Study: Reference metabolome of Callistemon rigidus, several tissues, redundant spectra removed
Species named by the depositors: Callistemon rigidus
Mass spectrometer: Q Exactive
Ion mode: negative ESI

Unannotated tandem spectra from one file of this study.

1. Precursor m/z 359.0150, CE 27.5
(217.003,10000) (59.014,9800) (201.026,2610) (174.992,2050) (71.014,370) (218.006,360) (157.036,310)

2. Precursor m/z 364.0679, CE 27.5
(61.988,10000) (243.065,600) (96.960,570) (251.972,550) (205.963,460) (135.045,440) (224.793,440)

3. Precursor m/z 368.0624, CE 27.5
(61.988,10000)

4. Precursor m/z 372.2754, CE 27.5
(221.119,10000) (222.122,4981) (169.050,4560) (224.067,3756) (312.983,3410) (179.073,2643) (121.992,2568) (223.157,2376)

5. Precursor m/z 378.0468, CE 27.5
(299.056,10000) (284.034,9868) (61.988,7832) (255.030,6895) (315.051,6812) (300.025,4861) (169.015,4668) (227.035,4321) (125.024,3972) (271.025,2034) (276.789,1997) (96.960,1890) (283.716,1841) (152.998,1805) (110.083,1769) (353.244,1672) (170.018,1565) (366.300,1528)

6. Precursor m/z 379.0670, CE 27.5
(88.988,10000) (125.024,8993) (240.936,8370) (135.045,6822) (59.014,6179) (198.925,5182) (120.997,5101) (169.014,4954) (71.014,4185) (96.960,4173) (177.019,4092) (350.042,3877) (123.009,3796) (101.024,3593) (314.003,3216) (334.053,3163) (75.009,2961)

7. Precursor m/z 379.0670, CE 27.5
(88.988,10000) (125.024,8993) (240.936,8370) (135.045,6822) (59.014,6179) (198.925,5182) (120.997,5101) (169.014,4954) (71.014,4185) (96.960,4173) (177.019,4092) (350.042,3877) (123.009,3796) (101.024,3593) (314.003,3216) (334.053,3163) (75.009,2961)

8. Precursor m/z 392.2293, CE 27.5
(96.960,10000) (61.988,1670) (334.946,330)

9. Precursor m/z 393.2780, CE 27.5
(349.113,10000) (250.091,9809) (88.921,8619) (336.044,8619) (64.000,8246) (205.258,8124)

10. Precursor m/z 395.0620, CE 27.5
(88.988,10000) (60.993,1281) (256.928,540) (153.019,350)

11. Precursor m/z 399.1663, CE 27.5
(59.014,10000) (399.170,7080) (89.025,5610) (71.014,5161) (101.024,4460) (119.035,2871) (113.025,2260) (85.030,1270) (169.014,1190) (125.025,1120) (219.103,890) (117.056,800) (204.078,740) (95.014,560) (249.078,550) (353.088,550) (111.045,520) (135.030,470) (123.009,450) (58.006,440) (143.035,440) (237.077,420) (93.035,400) (137.025,390) (179.056,390) (262.041,390) (72.993,380) (73.029,380)

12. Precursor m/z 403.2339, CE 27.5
(181.051,10000) (166.027,7378) (331.249,6538) (388.153,3240) (151.004,2959) (373.130,2440) (167.035,1760) (152.012,1740) (190.064,1610) (191.071,1440) (205.087,990) (139.004,960) (96.960,860) (151.040,840) (385.165,640) (182.054,580) (332.252,580) (323.185,570) (123.009,560) (180.043,550) (124.017,540) (313.239,500) (345.135,500) (195.066,480) (223.061,470) (136.017,460) (179.035,460) (194.059,430)

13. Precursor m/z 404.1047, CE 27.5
(61.988,10000) (214.024,400) (231.050,320)

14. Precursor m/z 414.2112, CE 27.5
(61.988,10000) (414.212,780) (329.233,520)

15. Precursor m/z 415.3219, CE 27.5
(415.322,10000) (357.125,170) (356.122,70)

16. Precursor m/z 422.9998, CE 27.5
(423.000,10000) (376.994,380) (311.020,300) (270.989,260) (299.991,230) (96.960,220) (309.004,220) (293.009,180) (272.032,160) (321.003,160) (237.019,140) (297.005,130) (323.991,130) (404.988,130) (283.997,120) (322.013,120) (333.004,120) (271.025,110) (267.029,100) (298.012,100) (405.997,100) (221.025,90) (336.999,90) (348.998,90) (223.040,80) (306.018,80) (307.995,80) (323.019,80)

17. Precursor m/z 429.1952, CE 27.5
(115.921,10000) (247.098,2321) (111.045,600) (116.929,580) (183.066,580) (219.067,520) (116.921,490) (99.926,480) (172.955,400) (193.087,320)

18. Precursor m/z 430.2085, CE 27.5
(59.014,10000) (89.024,8677) (387.203,8291) (125.024,7690) (77.952,6626) (243.806,6582) (123.045,6494) (408.900,6494) (148.080,6411) (269.186,6240) (310.774,5771) (77.947,5557) (112.876,5044)

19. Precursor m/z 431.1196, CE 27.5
(125.025,10000) (431.116,6802) (57.035,5220) (169.051,5059) (139.040,3899) (271.046,3210) (99.045,3101) (59.014,2620) (169.014,2271) (211.025,1990) (101.025,1630) (71.014,1290) (97.030,1290) (89.024,940) (123.009,780) (279.108,780) (113.025,650) (119.035,600) (85.029,520) (168.006,510) (151.004,490) (109.029,380) (140.011,370) (151.039,340) (331.102,340) (139.003,320) (69.034,310)

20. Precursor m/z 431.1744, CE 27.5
(116.929,10000) (115.921,8452) (99.926,5532) (431.174,5098) (395.153,2529) (69.072,1200) (96.960,840) (74.991,830) (61.988,800) (136.991,710) (117.929,620) (409.133,480) (331.249,440) (225.022,380) (100.934,330) (396.157,320)

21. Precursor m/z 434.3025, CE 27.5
(241.051,10000) (243.066,9429) (300.996,2061) (159.045,1801) (161.024,1270) (213.055,1160) (201.056,1100) (197.061,1070) (391.292,1040) (61.988,960) (242.058,830) (199.040,740) (173.061,700) (243.091,690) (185.061,670) (193.086,630) (100.107,600) (175.077,600) (78.959,590) (152.995,580) (302.003,580) (185.202,500)

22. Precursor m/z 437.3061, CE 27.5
(437.306,10000) (69.036,250) (69.040,100) (377.287,70) (372.336,50)

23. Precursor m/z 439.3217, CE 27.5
(439.322,10000) (69.943,80) (73.029,70)

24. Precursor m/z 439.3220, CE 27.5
(439.322,10000)

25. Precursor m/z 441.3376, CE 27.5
(441.338,10000) (69.679,270) (154.861,90) (199.919,80)

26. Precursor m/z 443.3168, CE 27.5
(443.323,10000) (399.287,2120) (381.280,1050) (399.330,430) (427.323,280) (400.291,250) (397.312,190) (111.081,180) (382.283,120) (415.360,120) (137.097,100) (371.257,100) (371.299,90) (59.014,80) (57.035,70) (69.034,70) (150.177,70) (217.804,70) (236.805,70)

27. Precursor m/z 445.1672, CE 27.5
(96.960,10000) (409.190,5352) (329.233,1420) (114.926,1060) (445.167,780) (410.194,490)

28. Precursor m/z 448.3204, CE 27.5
(281.249,10000) (169.854,1528) (293.818,1455) (222.794,1329) (64.008,1278) (67.892,1235)

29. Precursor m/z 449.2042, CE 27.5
(159.085,10000) (91.022,1340) (161.064,1230) (74.991,1220) (93.001,870) (160.087,390)

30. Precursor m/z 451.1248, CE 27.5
(451.128,10000) (169.014,2380) (123.009,2090) (125.025,1870) (151.004,1410) (153.020,1410) (109.030,1030) (152.012,860) (108.022,800) (139.004,730) (59.014,700) (168.007,560) (140.012,500) (71.014,490) (107.014,470) (211.025,420) (407.097,380) (111.009,360) (101.024,290) (271.047,280) (89.024,270) (95.014,270) (297.062,250) (119.050,240) (113.025,210) (124.017,210) (136.989,210) (85.030,190)
